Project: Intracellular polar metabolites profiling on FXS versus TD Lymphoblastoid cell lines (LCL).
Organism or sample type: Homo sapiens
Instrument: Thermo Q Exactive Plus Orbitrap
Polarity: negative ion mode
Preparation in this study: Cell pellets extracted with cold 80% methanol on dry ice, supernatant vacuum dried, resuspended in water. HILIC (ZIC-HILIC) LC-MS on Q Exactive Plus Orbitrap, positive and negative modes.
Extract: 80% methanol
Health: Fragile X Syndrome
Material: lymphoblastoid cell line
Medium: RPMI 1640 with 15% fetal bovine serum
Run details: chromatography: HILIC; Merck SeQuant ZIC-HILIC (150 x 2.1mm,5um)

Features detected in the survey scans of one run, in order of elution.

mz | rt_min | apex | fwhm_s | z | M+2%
365.139 | 2.11 | 5.4e4 | 13 | - | -
223.073 | 2.11 | 5.3e4 | 6 | - | -
267.101 | 2.11 | 4.0e4 | 3 | - | -
299.083 | 2.11 | 1.9e5 | 7 | 1 | -
241.144 | 2.11 | 9.6e4 | 15 | - | -
293.140 | 2.11 | 6.3e4 | 14 | - | -
480.310 | 2.13 | 1.4e5 | 10 | 1 | -
254.031 | 2.13 | 1.2e5 | 7 | - | -
237.113 | 2.13 | 9.3e4 | 7 | - | -
482.255 | 2.13 | 8.4e4 | 16 | - | -
228.160 | 2.13 | 7.8e4 | 7 | - | -
700.530 | 2.13 | 7.4e4 | 27 | - | -
270.208 | 2.13 | 6.9e4 | 7 | - | -
111.044 | 2.13 | 6.3e4 | 40 | - | -
436.284 | 2.13 | 5.6e4 | 12 | - | -
181.086 | 2.13 | 3.9e4 | 7 | - | -
429.250 | 2.14 | 2.3e5 | 12 | 1 | -
584.358 | 2.14 | 8.2e4 | 11 | 1 | -
464.315 | 2.14 | 4.3e4 | 12 | - | -
437.268 | 2.14 | 3.7e4 | 12 | - | -
221.094 | 2.16 | 1.6e5 | 6 | - | -
287.223 | 2.16 | 1.5e5 | 12 | 1 | -
329.161 | 2.16 | 1.2e5 | 10 | 1 | -
199.133 | 2.16 | 1.0e5 | 22 | - | -
213.149 | 2.16 | 9.8e4 | 17 | - | -
169.122 | 2.16 | 9.2e4 | 69 | - | -
255.124 | 2.16 | 8.9e4 | 19 | - | -
822.582 | 2.16 | 8.7e4 | 30 | - | -
273.135 | 2.16 | 7.1e4 | 17 | - | -
301.202 | 2.16 | 6.2e4 | 26 | - | -
195.102 | 2.16 | 6.2e4 | 13 | - | -
781.580 | 2.16 | 4.3e4 | 10 | - | -
136.891 | 2.16 | 4.1e4 | 6 | - | -
333.092 | 2.16 | 3.1e5 | 7 | 1 | -
329.234 | 2.16 | 1.7e5 | 18 | 1 | -
289.102 | 2.16 | 9.6e4 | 7 | 1 | -
227.176 | 2.16 | 7.2e4 | 7 | - | -
345.228 | 2.16 | 5.6e4 | 14 | - | -
192.048 | 2.18 | 2.6e5 | 9 | - | -
848.603 | 2.18 | 1.2e5 | 30 | - | -
113.060 | 2.18 | 1.2e5 | 101 | - | -
177.091 | 2.18 | 9.3e4 | 14 | - | -
201.113 | 2.18 | 9.3e4 | 22 | - | -
315.175 | 2.18 | 8.3e4 | 6 | 1 | -
745.560 | 2.18 | 6.5e4 | 33 | - | -
147.030 | 2.18 | 5.9e4 | 14 | - | -
466.331 | 2.18 | 5.4e4 | 12 | 1 | -
122.032 | 2.18 | 5.2e4 | 16 | - | -
482.757 | 2.18 | 4.8e4 | 17 | 2 | -
282.021 | 2.18 | 4.7e4 | 6 | - | -
225.113 | 2.18 | 4.6e4 | 23 | - | -
209.045 | 2.18 | 4.6e4 | 7 | - | -
751.548 | 2.18 | 4.0e4 | 14 | - | -
270.026 | 2.18 | 3.9e4 | 6 | - | -
223.110 | 2.19 | 1.6e5 | 7 | - | -
556.326 | 2.19 | 7.8e4 | 11 | 1 | -
409.236 | 2.19 | 4.2e4 | 13 | - | -
452.279 | 2.19 | 3.9e4 | 12 | - | -
182.009 | 2.21 | 1.4e5 | 10 | - | -
227.129 | 2.21 | 1.0e5 | 13 | - | -
241.108 | 2.21 | 9.8e4 | 18 | - | -
221.118 | 2.21 | 7.0e4 | 8 | - | -
97.065 | 2.21 | 4.6e4 | 6 | - | -
209.118 | 2.21 | 4.5e4 | 16 | - | -
176.082 | 2.21 | 4.0e4 | 10 | - | -
217.108 | 2.21 | 3.7e4 | 9 | - | -
473.073 | 2.21 | 5.2e4 | 10 | 1 | -
178.026 | 2.23 | 1.0e5 | 10 | - | -
438.299 | 2.23 | 6.8e4 | 10 | - | -
215.165 | 2.23 | 4.3e4 | 7 | - | -
272.187 | 2.23 | 4.1e4 | 9 | - | -
122.019 | 2.23 | 3.9e4 | 14 | - | -
287.198 | 2.23 | 5.5e4 | 9 | - | -
343.132 | 2.23 | 4.5e4 | 7 | - | -
465.145 | 2.23 | 3.9e4 | 10 | - | -
167.107 | 2.25 | 3.4e5 | 10 | 1 | -
99.044 | 2.25 | 3.3e5 | 10 | - | -
343.213 | 2.25 | 1.7e5 | 10 | 1 | -
780.576 | 2.25 | 8.5e4 | 33 | - | -
323.107 | 2.25 | 7.4e4 | 7 | 1 | -
139.075 | 2.25 | 5.8e4 | 19 | - | -
156.056 | 2.25 | 5.5e4 | 6 | - | -
167.037 | 2.25 | 5.2e4 | 6 | - | -
185.046 | 2.25 | 4.3e4 | 6 | - | -
271.119 | 2.25 | 3.9e4 | 26 | - | -
193.072 | 2.25 | 3.9e4 | 7 | - | -
223.097 | 2.25 | 3.7e4 | 12 | - | -
542.347 | 2.25 | 3.7e4 | 12 | 1 | -
229.134 | 2.26 | 1.1e5 | 8 | - | -
370.108 | 2.26 | 4.4e4 | 7 | - | -
200.986 | 2.28 | 1.9e5 | 7 | - | -
187.006 | 2.28 | 1.1e5 | 6 | - | -
331.249 | 2.28 | 9.6e4 | 20 | 1 | -
226.994 | 2.28 | 7.7e4 | 7 | - | -
153.055 | 2.28 | 4.8e4 | 7 | - | -
219.175 | 2.28 | 4.1e4 | 6 | - | -
83.012 | 2.28 | 4.0e4 | 6 | - | -
301.159 | 2.28 | 3.7e4 | 7 | - | -
199.115 | 2.30 | 2.5e5 | 12 | - | -
391.286 | 2.30 | 1.8e5 | 8 | 1 | -
